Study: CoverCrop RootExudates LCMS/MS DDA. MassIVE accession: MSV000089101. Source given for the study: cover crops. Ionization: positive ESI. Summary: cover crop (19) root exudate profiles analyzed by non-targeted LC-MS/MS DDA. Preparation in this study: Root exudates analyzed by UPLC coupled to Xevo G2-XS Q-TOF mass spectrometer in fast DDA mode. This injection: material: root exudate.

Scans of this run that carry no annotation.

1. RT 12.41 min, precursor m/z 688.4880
{"x": [171.1012,227.1254,227.1392,228.1284,228.1386,239.2361,246.1402,256.8224,267.0489,308.2214,334.2360,397.2244,398.2139,398.2338,398.2470,412.2208,415.2354,416.2419,448.2404,481.1978,483.3675,484.3597,484.3823,648.3485,649.3226,653.4679,654.4522,654.4833], "i": [16,35,25,8,10,6,4,5,7,6,6,100,7,23,10,4,91,20,7,5,80,9,13,11,6,79,9,35]}

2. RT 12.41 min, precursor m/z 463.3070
{"x": [124.9908,155.0328,156.9863,158.9949,170.9976,173.0086,173.1241,185.0173,186.0563,187.0267,223.1046,243.0941,243.9491,246.2369,260.0952,268.1323,339.1974,339.2130,341.2020,367.2419,381.2377,393.1745,419.1736,421.2601,422.2427,423.2256,423.2654,447.1305], "i": [4,6,11,9,7,8,4,5,12,5,4,6,6,6,4,6,6,5,100,4,6,4,4,4,5,4,61,7]}

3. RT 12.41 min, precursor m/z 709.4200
{"x": [90.9719,216.9233,272.1334,295.1527,315.1202,359.1456,362.2610,365.0153,398.1653,405.2910,424.2133,433.2728,435.1229,542.3248,587.3599,588.2039,598.5829,598.8823,606.3885,608.5172,617.4520,626.9122,634.4341,664.4310,665.4061,671.4005,673.3018,692.4230], "i": [62,48,52,42,50,54,50,60,44,69,52,44,44,50,100,100,62,54,42,44,81,50,52,48,58,54,52,46]}

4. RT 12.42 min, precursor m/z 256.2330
{"x": [57.0695,63.9335,71.0521,72.0806,74.0632,79.0554,88.0742,88.0848,93.0327,93.0675,95.0834,97.1003,102.0937,103.0926,111.1172,123.0852,130.1202,144.0798,144.1429,145.0983,145.1088,155.0841,177.1625,192.1077,201.1433,225.1117,240.2330,241.0932], "i": [9,13,14,10,9,10,56,19,14,18,9,19,100,20,9,17,9,9,23,9,33,9,9,13,11,11,9,9]}

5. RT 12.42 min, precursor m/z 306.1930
{"x": [119.0963,121.0336,123.1146,136.1116,147.0584,149.0169,151.0735,153.0930,159.1188,207.0997,207.1116,221.1260,222.1299,222.1423,223.1360,224.0945,225.1411,235.1459,237.1457,248.1216,250.1593,263.1721,263.7802,277.0930,287.0127,291.1176,292.0655,292.1190], "i": [43,45,33,37,29,33,76,29,32,61,82,75,39,46,51,33,59,53,63,32,49,100,89,86,49,84,32,32]}

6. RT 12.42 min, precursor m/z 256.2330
{"x": [69.0706,69.0754,71.0505,71.0590,71.0881,74.0612,83.0885,86.1005,88.0758,88.0830,89.0795,91.0565,93.0709,95.0854,97.0670,100.0766,102.0932,103.0917,116.1082,123.1126,126.1048,130.1206,184.0926,187.1275,200.2161,201.1987,211.1333,226.1390], "i": [8,15,29,11,8,30,16,15,44,11,24,13,10,14,12,18,100,10,63,9,12,14,11,9,10,8,19,8]}

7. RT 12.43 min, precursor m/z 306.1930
{"x": [121.0644,163.0990,181.0982,194.0993,197.0729,203.1624,207.1061,207.1212,208.1052,208.1239,209.1370,222.1205,223.9743,232.1221,233.1823,249.1334,250.1510,250.1601,251.1525,260.1811,264.0626,264.0938,277.0879,277.1016,278.1032,290.1715,291.0957,291.1178], "i": [21,21,15,39,14,14,57,70,25,17,21,28,20,17,30,19,34,23,30,15,21,19,51,32,28,14,21,100]}

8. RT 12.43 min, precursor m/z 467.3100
{"x": [71.0832,163.1498,170.0007,194.1922,209.0836,235.1769,288.0475,294.1384,321.3399,343.2018,344.1994,348.3302,349.3290,349.3411,385.1785,386.2041,401.2359,403.1741,407.4014,426.2845,426.3120,426.3248,427.2323,427.2655,427.2881,427.3053,427.3242,449.2810], "i": [20,20,19,38,33,23,17,18,22,19,21,34,36,61,36,22,23,24,19,38,37,45,85,19,33,100,41,19]}

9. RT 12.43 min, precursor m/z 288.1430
{"x": [105.0762,135.1155,166.1024,171.1156,173.0231,191.0876,193.1010,205.1054,244.1057,245.1286,248.1823,258.1428,258.2127,259.1376,260.1371,260.1612,270.1111,271.0510,271.1433,273.1479,273.1654,274.1486,274.1618,285.0630], "i": [5,5,5,5,4,4,5,5,4,6,4,9,5,100,4,4,6,4,5,18,20,4,10,5]}

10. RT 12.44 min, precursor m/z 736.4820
{"x": [164.0017,173.1166,177.0754,256.2327,326.2068,335.9907,338.9542,367.0840,391.9177,414.2503,507.2702,540.3501,560.4214,563.6140,600.9824,605.3757,644.4941,654.9607,670.4026,679.5013,690.4586,695.4727,699.6714,705.3011,707.4301,707.9886,723.1329,736.4921], "i": [1,1,2,1,1,1,1,1,1,1,1,1,1,2,1,1,2,2,1,1,1,1,1,1,1,1,1,100]}

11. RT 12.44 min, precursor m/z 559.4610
{"x": [133.0960,135.1159,142.1520,192.9882,198.1859,199.1004,223.0990,243.1547,250.1778,251.1353,251.1805,256.8503,288.1634,288.2346,297.1758,305.1812,333.1576,334.2727,375.2030,378.1752,380.2251,393.1607,496.2350,502.2064,517.3265,519.2646,530.5685,559.4682], "i": [3,2,3,3,3,3,3,3,100,6,6,3,3,2,5,2,3,3,3,3,2,3,5,3,3,4,3,7]}

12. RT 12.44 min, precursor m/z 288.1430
{"x": [133.0611,140.9709,145.0497,149.1332,177.1544,190.0548,205.1060,211.1241,213.0564,215.1267,232.1165,232.2114,239.9921,244.1096,245.1202,245.1385,246.1312,255.2069,257.1230,259.1227,259.1403,260.1512,263.8937,273.1413,273.1518,273.9265,274.1538,275.0878], "i": [10,9,17,13,15,12,9,9,10,10,19,10,9,10,21,13,9,9,16,33,100,12,9,19,43,14,21,16]}

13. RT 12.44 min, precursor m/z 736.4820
{"x": [186.1201,283.2729,338.3084,362.0147,366.9723,380.3039,440.8814,440.9080,447.2581,465.0886,493.2858,495.2142,503.0185,506.8523,555.8808,625.7058,632.4157,652.3689,662.3682,662.4410,678.3097,690.3266,691.2878,694.4595,696.0715,722.6879,730.1202,736.4908], "i": [1,1,1,1,1,1,1,1,1,1,1,1,1,1,1,2,1,1,1,1,1,1,2,1,1,1,1,100]}

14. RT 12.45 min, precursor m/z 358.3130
{"x": [91.0527,95.0885,109.1021,133.0995,135.0785,135.1182,162.1245,165.0789,165.1013,177.1656,189.1302,204.1573,214.1599,214.1785,216.1853,245.1374,248.2096,258.2298,270.0048,285.2282,303.1789,318.3287,318.3409,319.2261,341.2267,341.2968,343.2440,358.3114], "i": [4,8,6,4,13,5,4,10,5,6,5,4,4,9,6,5,5,5,4,6,5,4,4,7,5,5,5,100]}

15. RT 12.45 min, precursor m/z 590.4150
{"x": [82.0003,108.0303,109.0904,137.1126,175.1348,180.1464,278.1279,278.1653,278.1739,292.1696,294.1999,295.1246,350.9971,352.1541,368.2712,379.7914,424.1999,433.2303,433.3049,436.9342,465.2589,471.2597,509.2541,526.3652,544.4382,546.3654,572.0206,572.4421], "i": [39,46,48,81,57,61,46,52,49,67,44,56,100,52,56,41,43,43,52,48,46,44,56,72,48,46,43,54]}

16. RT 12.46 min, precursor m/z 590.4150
{"x": [99.0818,108.0915,146.1115,165.1371,187.1364,240.2663,253.1066,271.2266,278.1736,278.1896,279.0575,302.8504,313.1203,381.2964,392.7270,393.2948,411.3349,461.2665,472.3388,501.4344,515.4372,547.4242,550.3123,550.3998,551.4131,555.4200,561.3995,567.8787], "i": [27,64,24,31,22,41,31,40,100,51,61,22,25,22,22,22,35,29,27,25,25,73,24,23,40,24,31,33]}

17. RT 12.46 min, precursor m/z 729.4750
{"x": [177.0589,195.0090,202.1364,237.1489,327.1864,347.2377,350.1956,351.2734,355.2729,385.3241,386.2751,411.9872,418.3327,446.2765,449.9847,485.1777,487.2975,531.0606,589.4896,593.2860,598.4442,602.7157,612.4023,672.4056,691.4262,700.8749,722.3974], "i": [73,54,44,44,59,46,49,68,59,54,68,44,90,59,44,49,59,46,46,54,100,63,59,59,66,49,44]}

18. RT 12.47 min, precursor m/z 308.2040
{"x": [98.9823,98.9905,111.0834,121.0610,121.1050,125.0600,135.0810,147.1203,150.0685,161.1370,165.1255,182.1097,190.0501,206.0962,210.1440,223.1387,227.1199,227.1765,239.1751,251.1322,251.1748,262.1894,263.1995,267.0480,267.1283,273.1601,290.1832,291.2017], "i": [18,19,19,18,28,18,30,19,23,38,19,34,20,29,21,18,30,22,18,26,100,28,18,19,27,38,20,18]}

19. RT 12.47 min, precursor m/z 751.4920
{"x": [116.0709,121.1065,260.1327,355.3349,357.7309,381.2436,461.0029,464.0565,503.0406,509.3901,511.4027,529.2469,543.4523,582.4912,598.3545,598.3864,603.4366,609.2101,617.5073,623.0881,652.1736,667.2239,667.2993,670.9482,735.2403,737.9723,747.3349,751.4984], "i": [6,5,5,11,5,8,5,5,5,7,10,5,5,7,8,7,9,10,7,6,5,5,5,8,7,7,7,100]}

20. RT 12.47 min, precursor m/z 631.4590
{"x": [85.0662,118.9709,147.1024,249.1914,259.1089,274.2604,283.0651,285.8411,289.1260,302.1655,340.3555,346.9865,353.2455,359.1875,385.1818,393.8366,397.3073,431.3492,458.3008,515.2578,546.3204,573.3820,588.9134,590.3977,593.2206,597.8776,606.6718,614.3969], "i": [24,23,38,100,72,26,71,28,25,28,23,32,23,23,29,23,26,23,30,26,33,31,26,28,25,60,24,43]}

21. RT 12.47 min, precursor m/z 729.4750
{"x": [133.0870,290.1553,324.2231,362.2903,382.2469,422.8215,447.0764,453.1091,522.3401,589.4681,589.4992,594.2830,645.3904,656.3475,663.4542,668.4968,684.4448,729.4762], "i": [3,4,4,4,4,3,3,3,3,3,6,4,4,5,3,5,4,100]}

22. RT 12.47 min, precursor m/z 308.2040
{"x": [83.0532,97.0647,98.9843,126.9789,147.1206,147.1297,151.0711,154.0759,171.1026,206.0644,208.1196,210.0904,210.1211,222.0991,223.1419,237.1271,250.1502,250.1610,254.1702,263.1553,265.1056,267.2479,291.1801,293.1813,308.2076], "i": [34,31,61,100,31,39,46,36,34,34,34,31,39,42,83,34,31,34,36,31,51,32,51,39,66]}

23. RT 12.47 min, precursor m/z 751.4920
{"x": [64.9811,178.0970,225.1160,263.2494,268.1820,271.8892,357.1922,362.1626,393.2317,425.2877,485.9083,502.0255,549.8567,554.3168,575.3401,589.8205,590.2801,598.3348,638.7030,663.4410,665.1425,667.1572,667.6276,670.9838,681.4717,689.5217,718.4809,751.4953], "i": [3,5,5,3,5,3,3,4,4,3,4,3,5,3,3,3,5,3,3,4,3,4,7,3,3,5,4,100]}

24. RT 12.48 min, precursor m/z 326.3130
{"x": [71.0865,81.0679,88.0730,89.0582,102.0889,123.0433,157.1020,158.1632,159.1127,167.0604,169.1189,172.1776,173.1362,175.1131,176.8650,217.0797,226.1765,249.7344,256.2646,256.2798,256.2926,257.2623,269.1197,270.2229,284.2367,285.1011,285.1108,297.1584], "i": [18,4,15,6,11,5,5,6,5,5,6,10,5,8,5,5,10,6,100,37,5,20,6,7,5,23,15,6]}

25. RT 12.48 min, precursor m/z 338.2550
{"x": [71.0871,79.0550,81.0627,99.0790,109.1086,126.0623,151.0694,178.0143,198.1325,200.1970,201.0783,211.1256,212.1108,214.2178,224.0849,226.0944,253.1805,256.2673,278.1804,279.1219,280.2004,296.1545,297.2326,298.3162,299.9135,309.2008,320.2157,321.2648], "i": [16,9,7,7,9,8,6,6,6,6,7,6,6,8,6,9,6,100,6,8,7,7,7,78,21,6,7,10]}

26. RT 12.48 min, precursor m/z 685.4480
{"x": [175.1286,245.0389,273.1262,290.0320,302.2140,307.0946,359.2043,372.0332,392.3594,404.2519,406.0864,407.3948,442.2256,459.1252,499.3481,500.3714,523.6633,541.4624,545.3043,604.4200,604.9647,621.4655,629.0515,640.8809,645.4093,651.3597,668.3900,668.5453], "i": [24,22,31,78,51,100,26,28,28,39,28,28,26,33,38,29,24,39,22,29,22,27,28,26,27,26,28,28]}

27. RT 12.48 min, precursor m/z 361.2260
{"x": [94.0719,109.1094,116.0516,125.0470,135.0247,145.1042,149.0419,161.0331,161.0460,162.0541,175.0570,175.0650,176.0687,189.0733,190.0850,191.0805,196.1747,203.0889,204.1023,217.1084,221.0507,231.1212,245.1384,246.1396,247.0274,258.0645,291.1857,320.3012], "i": [22,32,24,22,22,27,24,23,100,25,94,51,58,48,34,23,25,42,50,98,25,50,59,31,56,38,26,31]}

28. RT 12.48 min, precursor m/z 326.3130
{"x": [71.0908,88.0779,105.0748,116.1113,130.0382,144.1340,144.1430,145.1047,153.0799,166.1200,168.1703,173.1236,184.1152,185.1309,195.0625,200.1964,225.0798,226.0639,226.0766,230.0869,243.1102,256.2649,257.2579,271.1166,283.1472,285.1054,286.1125,299.1232], "i": [4,3,4,4,3,3,4,5,7,3,3,3,3,3,4,7,6,3,6,3,6,100,9,3,5,15,5,4]}

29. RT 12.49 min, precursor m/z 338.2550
{"x": [83.0780,83.0905,93.0679,95.0869,135.1135,140.0813,145.0672,149.0610,155.0912,163.0697,181.1264,203.1095,215.0371,219.2207,223.1377,240.1632,249.1335,256.2134,256.2658,257.2736,265.1589,276.1444,279.1614,296.1508,296.3261,298.3073,298.3188,322.1817], "i": [7,10,11,8,7,7,7,7,7,7,10,11,8,24,9,13,14,8,100,15,7,10,10,7,8,51,53,9]}

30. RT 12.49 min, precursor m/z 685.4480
{"x": [115.0827,207.1457,221.1018,242.9743,295.0795,336.8816,355.0789,366.8351,370.3428,406.1483,431.0907,489.4117,489.8422,494.0432,495.3840,528.3702,536.2834,543.0005,557.3964,585.2466,603.3180,625.4488,628.0031,640.3887,644.9755,650.6055,654.8167], "i": [32,100,23,20,20,33,37,19,23,23,23,32,19,24,26,19,23,32,20,19,27,32,19,22,30,19,24]}

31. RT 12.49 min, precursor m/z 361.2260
{"x": [91.0516,93.0706,107.0443,135.0089,151.1154,153.0322,155.0807,161.0430,162.0433,165.0340,165.0755,165.1306,169.0002,175.0527,175.0612,176.0613,177.1672,189.0792,203.0973,221.1048,231.1281,232.1209,245.1535,258.1436,259.1666,269.2988,301.1982,344.2533], "i": [23,86,27,32,69,21,22,25,22,21,39,23,68,62,45,24,78,38,40,32,25,36,58,26,51,24,24,100]}

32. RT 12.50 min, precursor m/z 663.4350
{"x": [96.9149,179.1022,196.9373,247.1303,279.1015,333.0453,345.0743,383.1270,404.2585,410.3824,425.2453,495.2547,515.3411,535.3193,552.3227,562.4068,577.2642,578.4025,602.5245,607.3899,608.3820,612.9073,617.4260,619.3996,623.3492,624.3637,641.0519], "i": [35,33,36,45,44,47,33,38,100,51,87,33,75,53,42,35,49,51,33,36,49,51,38,36,36,36,42]}

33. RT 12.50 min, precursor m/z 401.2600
{"x": [81.0652,83.0846,109.1028,119.0820,123.0491,133.1008,137.0696,149.1001,151.0723,151.1520,157.1075,159.1116,179.1823,189.0741,199.1505,235.1832,241.1926,247.2100,279.0686,303.1769,344.2420,345.2686,361.2522,361.3148,366.3138,383.2824,386.0330,401.2551], "i": [28,32,66,33,39,54,58,32,42,42,53,51,72,48,84,100,62,66,58,31,33,29,46,29,35,46,31,28]}

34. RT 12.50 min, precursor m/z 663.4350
{"x": [115.0734,117.0974,198.8672,225.1123,240.9572,277.1752,289.1055,298.3228,310.1967,316.9151,361.1213,369.0287,382.2966,384.7747,387.2483,415.3089,428.3181,462.2812,475.3983,530.3500,541.2921,551.3168,552.4879,576.4579,595.4078,622.3436,645.3912,663.4432], "i": [5,5,5,5,4,6,4,14,11,6,8,6,6,5,5,8,6,4,5,4,5,4,4,4,9,4,5,100]}

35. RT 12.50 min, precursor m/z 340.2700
{"x": [79.0524,101.0468,120.0577,128.1100,130.1603,147.1228,155.0828,158.1088,165.0534,169.1055,187.1090,202.0976,215.1425,221.1154,226.9945,229.1213,229.1754,230.1630,243.0492,249.1040,252.1715,254.2018,255.1922,296.2545,299.1246,299.3192,301.1003,336.0309], "i": [37,55,41,39,55,49,49,100,49,41,59,41,90,41,41,57,39,86,65,63,78,43,39,41,39,55,80,96]}

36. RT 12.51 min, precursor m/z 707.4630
{"x": [113.1125,156.0774,159.1401,166.1169,319.2286,362.1568,381.2324,405.1877,405.3028,434.8304,475.2863,519.1430,522.0769,550.4879,565.5387,566.4706,567.5012,575.5172,589.4276,609.4666,614.3328,614.3873,616.4216,624.3455,635.4933,643.6416,661.3667,684.4232], "i": [81,38,65,44,35,37,35,98,46,73,100,37,38,35,79,37,58,48,46,37,38,83,37,37,54,35,46,35]}

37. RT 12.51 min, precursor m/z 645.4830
{"x": [59.0501,113.0631,115.0377,180.1340,200.1506,285.0997,297.1627,301.1342,309.1686,324.1181,325.1453,359.0629,363.1026,385.9291,387.4019,387.7853,461.2991,462.7603,530.0427,547.1901,587.4166,588.4066,608.4761,625.2960], "i": [44,44,44,69,42,51,51,64,44,44,49,40,53,64,44,40,100,64,67,40,40,49,44,44]}

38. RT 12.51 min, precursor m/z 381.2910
{"x": [71.0915,91.0587,93.0721,95.0901,107.0849,121.0988,125.1361,133.1040,150.0387,171.0844,178.1046,179.0747,184.9740,190.0619,214.1312,215.1381,219.1239,225.0429,235.0525,237.0139,241.1488,258.9669,272.0394,294.1556,341.0738,341.2807,341.3053,363.1620], "i": [59,43,100,41,39,45,86,57,39,46,50,57,43,43,39,43,45,50,50,57,79,89,61,82,52,43,54,41]}

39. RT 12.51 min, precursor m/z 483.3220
{"x": [80.9544,106.0480,116.1088,117.0928,133.0907,135.1207,140.0730,171.0143,184.9576,189.0256,195.1390,195.1458,197.0860,225.8671,315.1439,322.0203,329.1674,329.1866,349.2652,368.2055,401.2877,423.2523,438.3647,442.3095,442.3721,443.0493,443.3401,467.1668], "i": [51,24,32,27,65,72,34,80,34,34,54,36,36,34,26,30,100,88,49,28,39,28,34,49,47,38,27,27]}

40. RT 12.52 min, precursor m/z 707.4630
{"x": [80.9360,198.0451,233.1717,287.1936,367.2185,408.2206,430.3407,466.1849,497.0024,538.9528,543.6324,558.2322,567.4661,608.8380,614.2056,616.4415,645.2509,649.4350,662.4280,663.3523,663.4514,671.4260,684.4393,691.4636,693.3749,705.0901,705.4307,707.4705], "i": [3,2,2,4,2,3,2,2,4,2,2,2,2,3,2,2,2,2,3,2,3,2,6,4,2,2,2,100]}

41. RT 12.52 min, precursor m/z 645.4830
{"x": [109.1013,124.0885,156.0777,160.1395,171.1002,195.0106,203.1179,211.1435,225.1594,242.8627,244.1500,256.8312,325.1360,331.1930,367.3343,376.7362,436.3052,441.0993,461.9861,475.3170,532.4853,552.4348,566.3610,586.9983,600.4485,605.3490,608.4713,616.3934], "i": [31,42,23,31,26,55,33,26,23,26,26,27,32,63,26,26,31,36,29,47,31,100,46,24,35,26,45,46]}

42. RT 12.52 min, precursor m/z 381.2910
{"x": [79.0518,91.0545,93.0677,95.0867,102.9738,107.0936,135.1218,137.1296,147.0826,163.0363,163.1502,167.0657,195.0789,204.0297,209.0764,221.1038,243.1960,253.1101,257.0782,257.2587,286.9968,321.1609,325.0822,325.2268,340.3486,341.3007,353.0324,363.1842], "i": [44,100,91,44,46,60,56,58,49,70,60,49,46,49,49,63,46,49,53,74,53,58,63,46,49,91,58,67]}

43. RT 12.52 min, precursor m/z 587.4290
{"x": [159.1339,241.1037,301.1796,334.3624,340.0921,353.3089,362.9035,503.2901,503.3605,513.3197,525.4208,527.1375,531.3562,547.3378,570.4781,573.3623,578.4149], "i": [48,43,100,52,64,48,57,45,62,43,43,48,43,60,48,60,45]}

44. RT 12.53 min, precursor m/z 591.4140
{"x": [112.9044,137.0653,166.0903,174.8878,194.9677,195.9970,233.0561,278.1613,279.1679,288.0950,295.1316,335.1306,337.2155,346.9602,377.2125,507.3682,519.3790,534.3049,556.4129,591.4078], "i": [6,10,8,5,5,6,5,6,12,6,11,6,5,10,15,7,7,5,6,100]}

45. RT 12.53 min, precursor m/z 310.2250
{"x": [55.0577,82.9482,94.0714,96.9222,117.0686,127.9989,156.9842,161.0794,171.1146,184.1180,196.1134,225.1563,226.1234,240.1348,247.1888,251.0860,252.1815,254.1057,261.2623,264.1630,267.1924,278.0992,280.1762,281.1228,292.2339,295.1322,295.1476,308.3711], "i": [31,25,39,44,30,24,38,23,27,25,27,34,26,25,25,25,45,49,33,35,31,24,100,25,26,24,56,30]}

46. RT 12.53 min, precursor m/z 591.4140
{"x": [97.1051,111.1136,135.1149,233.1509,243.1028,266.0975,268.9350,278.1752,278.2082,293.1813,319.2286,335.2048,339.2079,365.8260,381.0660,408.4256,411.1575,457.4091,471.0081,483.3620,490.2069,511.2732,548.1515,550.3414,555.4420,563.2505,574.5248,591.4070], "i": [24,10,13,11,13,11,19,13,27,11,15,11,12,11,11,10,10,16,28,14,16,11,15,11,12,18,35,100]}

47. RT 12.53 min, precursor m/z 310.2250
{"x": [55.0537,83.0520,96.0878,97.0929,97.1063,109.0941,144.0889,157.0997,162.0966,165.8773,184.9911,185.0960,187.0920,190.9717,193.1047,198.1253,205.0240,207.0947,213.1560,225.1973,229.2044,240.1417,245.1894,268.2051,270.2868,295.1422,296.1175,310.2274], "i": [22,21,26,15,19,17,15,21,22,17,46,18,32,15,16,21,24,21,15,18,40,21,22,28,20,31,22,100]}

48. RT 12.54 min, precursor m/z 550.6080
{"x": [461.3454], "i": [100]}

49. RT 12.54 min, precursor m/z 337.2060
{"x": [94.0366,97.1025,123.1157,135.1233,139.0378,149.1293,149.1404,157.1030,173.0635,184.1105,198.1465,199.1511,200.1434,213.1443,213.1574,214.1517,218.1969,221.0430,221.1141,222.1282,225.1645,252.1389,256.2590,256.2720,279.0862,282.0532,319.2445,337.2054], "i": [9,23,17,13,10,11,13,11,44,11,17,20,11,11,16,18,13,10,13,10,10,11,100,70,10,12,10,10]}

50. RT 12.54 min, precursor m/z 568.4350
{"x": [89.0677,138.0969,139.0942,156.0992,177.1050,185.0566,217.0506,238.1776,238.1890,239.1776,239.1882,243.1118,256.1830,256.2090,264.1555,278.1754,278.1933,279.1926,285.1812,294.0840,313.2731,313.2874,372.1663,376.2054,528.3196,550.4369,551.4124,551.4877], "i": [19,100,7,13,8,7,7,21,36,7,13,14,11,8,7,9,8,32,6,7,9,14,9,9,16,16,12,10]}

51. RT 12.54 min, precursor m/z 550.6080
{"x": [138.0913,298.3415], "i": [100,50]}
